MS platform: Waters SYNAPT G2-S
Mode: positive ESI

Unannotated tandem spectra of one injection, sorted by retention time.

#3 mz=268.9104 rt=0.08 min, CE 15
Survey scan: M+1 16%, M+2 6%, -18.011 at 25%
++++ [over 60%] at m/z 167.8721	198.9322	199.2214.
+++ [25 to 60%] at m/z 118.9204	131.0883	149.9093	150.9140	161.9445	169.9055	189.9562	192.9135	197.8892	208.8636	210.8853	211.8846	212.8658	212.8724	249.8696.

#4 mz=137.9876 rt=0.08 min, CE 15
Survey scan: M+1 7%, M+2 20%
++++ [over 60%] at m/z 127.6849.

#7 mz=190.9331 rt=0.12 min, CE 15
++++ [over 60%] at m/z 107.0500	137.0612.
+++ [25 to 60%] at m/z 101.9374	108.0527	109.0753	152.9828	182.2151.

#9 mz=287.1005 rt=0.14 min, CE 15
++++ [over 60%] at m/z 209.8728	211.8713.
+++ [25 to 60%] at m/z 132.9059	181.9169	187.8625	192.8715	192.8768	194.8704	210.8690	211.8659	212.0182	251.8999	268.9069.
++ [5 to 25%] at m/z 149.9107	180.0063	212.8731	229.8691	266.7940.

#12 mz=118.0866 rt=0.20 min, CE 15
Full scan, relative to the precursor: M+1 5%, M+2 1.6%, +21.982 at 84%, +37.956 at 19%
++++ [over 60%] at m/z 118.0839.

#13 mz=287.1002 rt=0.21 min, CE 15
++++ [over 60%] at m/z 209.8729.
+++ [25 to 60%] at m/z 211.8702.
++ [5 to 25%] at m/z 100.9512	146.9067	148.9253	157.8958	169.1088	170.9252	172.8616	192.8704	193.8880	198.9261	210.8678	212.8684	227.8758	227.8842	230.8820	245.8882.

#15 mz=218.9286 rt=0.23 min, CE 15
++++ [over 60%] at m/z 158.9238.
+++ [25 to 60%] at m/z 132.9057	151.9210	168.9240	171.8607.
++ [5 to 25%] at m/z 116.9503	121.0173	131.9202	133.9086	153.0721	180.9833.

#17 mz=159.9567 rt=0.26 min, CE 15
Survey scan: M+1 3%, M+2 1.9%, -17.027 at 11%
++++ [over 60%] at m/z 119.5438	138.0395.

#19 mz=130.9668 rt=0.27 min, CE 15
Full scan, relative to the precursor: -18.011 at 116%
++++ [over 60%] at m/z 125.2511.

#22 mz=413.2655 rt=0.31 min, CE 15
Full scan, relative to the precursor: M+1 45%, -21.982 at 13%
++++ [over 60%] at m/z 230.8835	257.9528	301.1410	329.8127	364.2568.
+++ [25 to 60%] at m/z 100.9376	145.9929	206.8716	209.8708	252.8690	293.8224	295.8362	301.1341	318.0251	326.1838	326.7958	344.3201	348.8127.

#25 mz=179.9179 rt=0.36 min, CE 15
++++ [over 60%] at m/z 100.9358	106.9492	120.9501	121.0640.

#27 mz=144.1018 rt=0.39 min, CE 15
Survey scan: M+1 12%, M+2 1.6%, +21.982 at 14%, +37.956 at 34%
++++ [over 60%] at m/z 109.2076	144.0983.
+++ [25 to 60%] at m/z 115.2808.

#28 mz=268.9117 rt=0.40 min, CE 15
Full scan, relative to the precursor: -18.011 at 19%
++++ [over 60%] at m/z 126.9021	130.0756	167.9201	167.9319	221.0581	228.8940.
+++ [25 to 60%] at m/z 132.9038	149.9109	152.9019	152.9650	160.0754	192.9130	201.0944	210.8836	217.9060.

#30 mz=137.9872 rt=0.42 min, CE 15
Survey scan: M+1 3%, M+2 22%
++++ [over 60%] at m/z 121.0776.

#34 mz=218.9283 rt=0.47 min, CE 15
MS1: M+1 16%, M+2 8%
++++ [over 60%] at m/z 132.9058	136.9298	203.0886.
+++ [25 to 60%] at m/z 109.0125	130.9116	149.9042	159.9520	189.0199.

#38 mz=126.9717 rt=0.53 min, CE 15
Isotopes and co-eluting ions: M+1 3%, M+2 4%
++++ [over 60%] at m/z 112.1103	122.2974.

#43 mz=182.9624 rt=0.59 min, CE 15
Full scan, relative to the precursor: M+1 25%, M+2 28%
++++ [over 60%] at m/z 126.9731	165.0912.
+++ [25 to 60%] at m/z 108.9653	110.9591	136.0375	143.9772	151.0588	165.9333.
++ [5 to 25%] at m/z 109.9616	112.9227	128.1159	137.0352.

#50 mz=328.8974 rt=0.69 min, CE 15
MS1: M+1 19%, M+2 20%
++++ [over 60%] at m/z 105.9976	160.0970	180.9052	196.8755	206.9286	214.0518.
+++ [25 to 60%] at m/z 112.8969	132.9867	160.0366	164.9311	173.0255	186.9118	212.8335	214.0591	248.8851	264.9741	310.0685	314.0854.

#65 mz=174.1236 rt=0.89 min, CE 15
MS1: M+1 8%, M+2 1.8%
++++ [over 60%] at m/z 118.9207.
+++ [25 to 60%] at m/z 103.0548	106.0627	112.0213	128.0490	131.0493	132.0765	134.0265	136.9293	146.0588.

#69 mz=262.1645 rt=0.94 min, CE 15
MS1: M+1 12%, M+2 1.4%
++++ [over 60%] at m/z 144.1032	262.1639.
+++ [25 to 60%] at m/z 115.9687	122.0724	130.0892	219.0815	233.0737.
++ [5 to 25%] at m/z 101.9766	107.0517	111.9223	113.0598	119.0490	134.0626	136.9348	140.0726	177.0234	185.0808	216.0635.

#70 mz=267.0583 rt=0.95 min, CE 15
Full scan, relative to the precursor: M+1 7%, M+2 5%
++++ [over 60%] at m/z 180.0103.
++ [5 to 25%] at m/z 105.0567	110.0716	111.8523	114.0155	120.0386	124.0222	125.0072	139.0532	152.0134	152.9585	159.0593	164.0901	165.0686	181.0180	182.0074	192.0075	224.0963.

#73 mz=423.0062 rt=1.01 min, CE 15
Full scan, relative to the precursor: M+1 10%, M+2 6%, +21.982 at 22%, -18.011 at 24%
++++ [over 60%] at m/z 124.9913.
++ [5 to 25%] at m/z 106.9801	122.9772	136.0409	142.0318	143.0002	145.9834	150.9695	162.0484	168.9797	186.9907	215.0448	230.9835	258.9696	259.1047	277.0501	277.0811	385.1172.

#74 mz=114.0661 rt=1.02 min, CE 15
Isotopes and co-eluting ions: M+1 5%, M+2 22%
++++ [over 60%] at m/z 114.1265.
+++ [25 to 60%] at m/z 114.0655.

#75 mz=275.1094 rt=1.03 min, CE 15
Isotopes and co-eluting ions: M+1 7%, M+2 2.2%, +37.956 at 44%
++++ [over 60%] at m/z 114.0674	201.0453.
+++ [25 to 60%] at m/z 100.0748	108.0458	108.9770	126.0886	129.0800	134.9930	140.0003	148.0784	150.0907	163.9697	168.0841	172.0405	179.9480	181.0091	229.1548	275.1115.

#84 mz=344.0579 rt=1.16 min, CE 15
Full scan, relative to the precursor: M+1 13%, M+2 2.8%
++++ [over 60%] at m/z 215.0162	344.0587.
+++ [25 to 60%] at m/z 122.9120	124.9902	136.9910	170.0438	172.0728	196.9749	215.0226	253.9835.
++ [5 to 25%] at m/z 110.9751	136.9195	168.0786	171.9409	181.0738	187.1029	202.1044	229.9666.

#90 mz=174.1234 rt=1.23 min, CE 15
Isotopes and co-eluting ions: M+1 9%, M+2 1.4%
++++ [over 60%] at m/z 118.9233	120.0431	120.0955	140.9390	159.0703	174.1273.
+++ [25 to 60%] at m/z 110.9756	115.9762	119.0681	120.0755	130.0685	132.0433	134.0432	139.0027	142.0676	146.0957	157.0129	158.9738.

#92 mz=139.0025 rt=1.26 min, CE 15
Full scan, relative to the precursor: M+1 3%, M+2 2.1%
++++ [over 60%] at m/z 110.0612	122.0219.
+++ [25 to 60%] at m/z 123.0696	127.1638.

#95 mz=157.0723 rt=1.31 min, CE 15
++++ [over 60%] at m/z 139.0022.
++ [5 to 25%] at m/z 101.0620	111.0070	129.0765	130.0668	132.9615	138.1269	140.0029	140.0079	140.0340	140.0511.
+ [up to 5%] at m/z 104.0511	113.0383	130.0714	137.0525.

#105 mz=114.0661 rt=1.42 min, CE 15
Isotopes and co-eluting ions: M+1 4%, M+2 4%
++++ [over 60%] at m/z 114.0640.

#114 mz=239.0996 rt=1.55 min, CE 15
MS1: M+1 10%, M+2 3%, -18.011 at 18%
++++ [over 60%] at m/z 150.0449	150.0941	153.0636	159.9992	164.1114	196.0984	224.0909.
+++ [25 to 60%] at m/z 107.1435	111.0263	125.1072	128.9473	142.0141	144.0897	145.9679	152.1127	153.0691	176.1086	221.0903.

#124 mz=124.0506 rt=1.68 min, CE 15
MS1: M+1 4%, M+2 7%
++++ [over 60%] at m/z 120.2708.

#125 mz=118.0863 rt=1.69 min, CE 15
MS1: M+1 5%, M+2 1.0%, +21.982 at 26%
++++ [over 60%] at m/z 118.0874.

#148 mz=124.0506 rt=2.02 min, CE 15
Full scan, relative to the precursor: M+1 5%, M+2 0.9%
++++ [over 60%] at m/z 124.0726.

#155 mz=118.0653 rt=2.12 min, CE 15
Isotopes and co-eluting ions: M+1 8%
++++ [over 60%] at m/z 103.0548.
+++ [25 to 60%] at m/z 118.0643.

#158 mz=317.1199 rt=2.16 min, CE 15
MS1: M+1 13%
++++ [over 60%] at m/z 317.1200.
++ [5 to 25%] at m/z 144.0458.
+ [up to 5%] at m/z 109.0650	116.0490	130.0642	143.0886	147.9603	156.9193	157.0743	170.0627	189.9741	193.9628	196.0742	201.1287	210.0930	228.1026	274.1129	302.1048.

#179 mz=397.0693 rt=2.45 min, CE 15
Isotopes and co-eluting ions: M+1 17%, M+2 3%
++++ [over 60%] at m/z 221.0781.
+++ [25 to 60%] at m/z 174.0231	199.0199.
++ [5 to 25%] at m/z 123.0774	133.1024	160.1012	174.0123	191.9833	198.9820	208.0385	208.0970	208.9896	210.0157	220.1006	221.0868	223.0610	318.1067	355.1239.

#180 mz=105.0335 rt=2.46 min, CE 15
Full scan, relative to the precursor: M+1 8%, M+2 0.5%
++++ [over 60%] at m/z 105.0706.

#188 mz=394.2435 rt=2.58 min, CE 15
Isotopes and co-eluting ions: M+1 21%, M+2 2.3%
++++ [over 60%] at m/z 259.0829.
+++ [25 to 60%] at m/z 188.0810.
++ [5 to 25%] at m/z 105.0718	120.0818	121.0639	144.0450	161.0600	187.0487	214.0592	219.0586	219.0651	220.0674	220.0960	221.0536	221.0810	221.1125	229.1075	260.0837.

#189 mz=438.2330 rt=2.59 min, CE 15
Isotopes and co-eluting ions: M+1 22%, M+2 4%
++++ [over 60%] at m/z 137.0592.
++ [5 to 25%] at m/z 110.0718	119.0463	119.0511	135.1167	206.0100	218.9586	220.1211	247.2061	249.0177	261.1305	262.0538	265.1429	271.0638	316.0909	330.1034	362.0839	386.1585.

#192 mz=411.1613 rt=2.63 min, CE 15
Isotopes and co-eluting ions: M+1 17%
++++ [over 60%] at m/z 235.1307.
++ [5 to 25%] at m/z 153.0220	236.1338	241.0749	411.1612.
+ [up to 5%] at m/z 119.0858	127.0082	133.0982	137.0585	175.0774	179.0697	189.0930	217.1211	218.0798	237.1386.

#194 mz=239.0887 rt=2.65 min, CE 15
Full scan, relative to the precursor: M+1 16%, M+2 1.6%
++++ [over 60%] at m/z 117.0663	138.0762	139.0871	151.0545	162.0553	163.0667	178.0729	180.1018	196.9003	239.0889.
+++ [25 to 60%] at m/z 118.0723	126.1013	168.0820	173.0964	174.0484	177.1467	181.1317	204.0732.

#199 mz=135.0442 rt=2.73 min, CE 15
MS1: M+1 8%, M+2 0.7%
++++ [over 60%] at m/z 109.7188	135.0458.
+++ [25 to 60%] at m/z 105.0706	116.3850.

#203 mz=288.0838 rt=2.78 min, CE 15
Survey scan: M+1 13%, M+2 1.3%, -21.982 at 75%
++++ [over 60%] at m/z 105.0685	117.0708	173.0709	185.0852	190.0853	272.0893.
+++ [25 to 60%] at m/z 120.0841	127.0583	132.0842	147.9830	163.0074	165.0230	168.9298	175.0753	187.0545	214.7966	216.0469	245.0953.

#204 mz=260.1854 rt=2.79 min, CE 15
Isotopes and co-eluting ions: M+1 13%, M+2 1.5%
++++ [over 60%] at m/z 105.0685	117.0576	147.0802	155.0724	177.9711	179.9868	215.0827.
+++ [25 to 60%] at m/z 115.0532	119.0837	128.0620	132.0509	132.0785	147.9796	161.9740	165.0894	173.0982	187.0368	219.0375.

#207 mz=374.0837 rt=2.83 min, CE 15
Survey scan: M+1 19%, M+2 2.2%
++++ [over 60%] at m/z 198.0520.
++ [5 to 25%] at m/z 103.0533	123.0828	154.0613	159.0788	161.0947	163.0043	202.1237	259.0310	286.8683	374.0840.
+ [up to 5%] at m/z 138.0294	147.0107	163.9951	180.1023	199.0176	199.0538	256.9045.

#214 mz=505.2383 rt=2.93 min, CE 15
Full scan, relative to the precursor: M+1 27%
++++ [over 60%] at m/z 364.6721.
+++ [25 to 60%] at m/z 505.2371.
++ [5 to 25%] at m/z 133.0635	137.0629	182.0989	190.9786	201.0883	217.0504	230.0999	246.0735	272.1069	309.0818	330.1317	330.2015	333.1324	377.9051	385.0964	451.9505.

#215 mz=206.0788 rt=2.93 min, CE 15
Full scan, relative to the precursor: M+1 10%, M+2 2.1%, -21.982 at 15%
++++ [over 60%] at m/z 119.0513	128.0617.
+++ [25 to 60%] at m/z 103.0531	105.0688	107.0871	115.0512	123.0823	131.0702	137.1070	139.0040	141.0737	147.0810	147.9792	149.0962	151.0477	167.0674	178.0708	194.0627.

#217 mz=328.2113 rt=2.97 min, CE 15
++++ [over 60%] at m/z 124.0751	128.0745	141.1016	146.9555	155.1169	210.8754.
+++ [25 to 60%] at m/z 128.0711	134.0586	136.9933	141.0551	141.0926	149.0963	167.1060	177.0586	189.0910	206.9808	232.1769	267.1310.

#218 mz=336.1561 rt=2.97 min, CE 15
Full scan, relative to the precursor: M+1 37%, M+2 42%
++++ [over 60%] at m/z 133.0664.
+++ [25 to 60%] at m/z 133.9807	147.9829	163.0927	165.0428	166.0891	173.9736	184.0416	208.8671	211.1143	217.8625	224.0130	256.1457	258.1152	268.1484	277.1348	296.9362	329.2817.

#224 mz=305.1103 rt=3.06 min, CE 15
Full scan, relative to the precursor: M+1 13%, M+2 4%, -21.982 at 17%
++++ [over 60%] at m/z 180.0685.
++ [5 to 25%] at m/z 106.0657	136.0729	141.0714	160.0760	170.0638	170.0988	176.9880	178.0885	180.1020	182.0959	190.0845	209.8699	214.0317	224.0592	226.0741	243.0227	255.0723.

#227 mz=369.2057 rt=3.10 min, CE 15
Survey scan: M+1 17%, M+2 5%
++++ [over 60%] at m/z 369.2062.
+ [up to 5%] at m/z 109.0273	117.0333	166.0776	168.9240	174.0556	179.1153	180.0656	189.0526	191.0693	193.1201	195.9878	220.9768	281.1007	291.1357	295.0713	309.2508	327.1433.

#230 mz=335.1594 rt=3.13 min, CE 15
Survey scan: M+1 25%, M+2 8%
++++ [over 60%] at m/z 120.0132	130.0648	131.0014	135.0819	214.0446	233.0894	333.1380.
+++ [25 to 60%] at m/z 109.0638	126.9698	133.9811	167.0911	188.0421	188.9822	199.0200	216.1068	247.0938	269.0633	317.1259.

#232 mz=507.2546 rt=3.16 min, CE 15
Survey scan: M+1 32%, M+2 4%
++++ [over 60%] at m/z 507.2544.
++ [5 to 25%] at m/z 134.0967	252.0876	323.0569	325.1463	332.1479.
+ [up to 5%] at m/z 137.0595	179.9733	199.0232	238.0541	318.0027	331.1198	332.1133	333.1313	334.1656	349.1065	363.1459	474.1019.

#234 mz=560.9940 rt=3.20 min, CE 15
++++ [over 60%] at m/z 531.1520.
+++ [25 to 60%] at m/z 131.0732	174.0182	180.0988	218.0762	251.1191	262.0171	283.0008	296.9989	317.0712	352.1942	384.1444	399.8295	434.1801	438.0669	472.1956	521.2356	546.2375.

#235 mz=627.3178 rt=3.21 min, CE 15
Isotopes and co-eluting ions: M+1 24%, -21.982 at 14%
++++ [over 60%] at m/z 274.1425.
+++ [25 to 60%] at m/z 189.0533	627.3174.
++ [5 to 25%] at m/z 133.0675	174.0168	191.0698	222.0014	236.0049	275.1453	346.1285	352.1266	413.1808	423.9931	450.1811	451.1556	451.1732	451.1848	569.3143.

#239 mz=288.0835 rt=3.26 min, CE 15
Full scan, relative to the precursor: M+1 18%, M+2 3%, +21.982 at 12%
++++ [over 60%] at m/z 229.0966.
+++ [25 to 60%] at m/z 186.0758	214.0751	223.0620.
++ [5 to 25%] at m/z 115.0547	116.0583	130.0618	160.0501	168.0662	183.0880	187.0892	188.0901	215.1220	218.0078	228.0894	230.1067	242.1567	259.1631.

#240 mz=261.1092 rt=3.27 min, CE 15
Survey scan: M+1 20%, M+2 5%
++++ [over 60%] at m/z 105.0699	111.0406	117.0699	118.0668	131.0858	137.9804	142.0777	147.0117	153.0082	156.0844	169.0292	175.0056	181.1040	185.1047	191.0713	218.0779.
+++ [25 to 60%] at m/z 132.0333	185.0243.

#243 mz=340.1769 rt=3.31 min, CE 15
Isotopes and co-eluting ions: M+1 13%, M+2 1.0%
++++ [over 60%] at m/z 119.0489	124.0695	127.0328	156.0789	224.0740	340.1732.
+++ [25 to 60%] at m/z 105.0719	133.9943	135.0413	149.0215	162.0231	168.9584	210.0845	227.0051	232.1311	233.0580	296.1622	340.1806.

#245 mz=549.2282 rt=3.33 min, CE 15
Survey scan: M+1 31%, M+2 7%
++++ [over 60%] at m/z 373.1951	428.0561.
+++ [25 to 60%] at m/z 147.0451	174.9983	238.1106	255.1378	276.1287	373.2147	375.1467.
++ [5 to 25%] at m/z 144.9706	212.0076	252.0759	269.3088	327.0176	357.1404	372.1810	373.1866	376.2058.

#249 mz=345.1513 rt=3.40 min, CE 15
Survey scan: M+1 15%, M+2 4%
++++ [over 60%] at m/z 345.1506.
+ [up to 5%] at m/z 121.1015	128.0605	133.1025	167.0172	171.1159	183.1013	185.1329	189.9893	191.0360	220.1297	225.0056	225.1123	254.0219	256.0256	265.9569	282.0105	317.1190.

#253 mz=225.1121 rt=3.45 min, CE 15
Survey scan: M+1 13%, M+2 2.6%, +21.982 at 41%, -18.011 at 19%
++++ [over 60%] at m/z 107.0599	108.0891	137.0704	143.0822	149.9086	151.9950	153.0693	157.0634	182.0297	184.0728	210.1036.
+++ [25 to 60%] at m/z 108.0545	127.0539	127.9812	129.0123	132.0941	134.0945	174.0238.

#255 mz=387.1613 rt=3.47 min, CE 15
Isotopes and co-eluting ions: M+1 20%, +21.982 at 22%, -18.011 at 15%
++++ [over 60%] at m/z 105.0690	173.0000	187.1479	210.1246	241.1207	279.1289	294.1131	313.0908.
+++ [25 to 60%] at m/z 121.0645	133.0674	133.0978	177.9954	181.9431	183.9399	205.9249	249.0410	305.0088	346.1293.

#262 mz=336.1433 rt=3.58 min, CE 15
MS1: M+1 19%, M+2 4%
++++ [over 60%] at m/z 125.0236.
++ [5 to 25%] at m/z 112.9538	120.0529	175.0349	175.0392	209.0406	279.8661	336.1409.
+ [up to 5%] at m/z 109.0270	119.1217	144.1007	147.0437	198.0395	199.0454	209.0462	231.1136	259.1543	267.1554.

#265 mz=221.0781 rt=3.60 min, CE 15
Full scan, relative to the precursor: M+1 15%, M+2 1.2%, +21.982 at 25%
++++ [over 60%] at m/z 107.0504	109.1027	112.0819	128.0617	129.0715	134.0626	136.0819	152.0397	153.0651	162.0527	191.0269	196.1098	203.0642	204.0796	206.1492	219.1177.
+++ [25 to 60%] at m/z 164.0678	174.1009.

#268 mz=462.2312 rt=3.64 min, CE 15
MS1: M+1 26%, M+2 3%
++++ [over 60%] at m/z 462.2266	462.2357.
++ [5 to 25%] at m/z 153.0184	161.0667	179.0188	180.0997	192.9900	226.1063	227.1288	281.0678	286.0247	287.0944	289.1057	314.0062	320.1308	321.0644	326.1418	420.2159.

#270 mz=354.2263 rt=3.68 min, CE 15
++++ [over 60%] at m/z 128.0707.
+++ [25 to 60%] at m/z 210.0250	289.0525	290.1776	336.1765.
++ [5 to 25%] at m/z 124.0754	150.0561	170.0622	173.0306	177.9368	188.0771	190.1608	200.0142	218.0627	221.1069	226.0189	257.1283	339.1833.

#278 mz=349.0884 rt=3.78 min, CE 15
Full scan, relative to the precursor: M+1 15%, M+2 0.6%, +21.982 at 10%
++++ [over 60%] at m/z 115.9669	130.0640	145.0746	230.0612	250.0550	263.0458	265.7787.
+++ [25 to 60%] at m/z 117.0557	148.0442	166.0587	171.0840	173.9952	178.0534	184.0884	186.0216	199.0230	299.8572	335.1656.

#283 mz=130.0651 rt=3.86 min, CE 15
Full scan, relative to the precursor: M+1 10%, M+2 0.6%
++++ [over 60%] at m/z 115.0518	117.0692	130.0659.

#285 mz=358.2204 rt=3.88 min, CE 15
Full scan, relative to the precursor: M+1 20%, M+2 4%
++++ [over 60%] at m/z 119.0524	161.0304	164.8729	191.0028	242.1214	279.1665	291.8090	292.0766	297.1317	301.1057.
+++ [25 to 60%] at m/z 119.0874	123.0819	150.9698	169.0491	227.0512	233.8394	319.0562	323.1460.

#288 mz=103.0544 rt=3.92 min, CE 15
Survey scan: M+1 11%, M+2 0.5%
++++ [over 60%] at m/z 100.3155	103.0548.

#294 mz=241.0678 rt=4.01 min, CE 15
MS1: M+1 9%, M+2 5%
++++ [over 60%] at m/z 135.0787	152.0621	153.0695	201.0742.
+++ [25 to 60%] at m/z 103.0548	110.0383	110.9767	127.0571	131.9529	138.1100	142.0634	158.0736	166.9302	170.0649	171.9336	182.0782	192.9796	195.1155.

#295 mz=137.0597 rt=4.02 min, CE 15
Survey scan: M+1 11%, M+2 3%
++++ [over 60%] at m/z 113.9625.

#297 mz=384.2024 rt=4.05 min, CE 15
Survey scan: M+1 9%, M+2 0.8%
++++ [over 60%] at m/z 135.0801	173.1312	182.0075	250.1129	384.2009.
+++ [25 to 60%] at m/z 108.0823	124.0058	135.1175	136.0788	180.0112	184.0251	191.1478	194.0416	211.1280	255.9169	275.7218	284.9744	315.0737.

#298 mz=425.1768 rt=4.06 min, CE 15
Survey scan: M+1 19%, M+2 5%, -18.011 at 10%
++++ [over 60%] at m/z 249.1443.
+++ [25 to 60%] at m/z 180.1044	199.0197	425.1768.
++ [5 to 25%] at m/z 139.1138	175.0746	177.0588	186.0019	187.1146	189.0920	207.0982	208.1079	250.1472	334.3165	357.1487	363.8138	365.0874	382.2047.
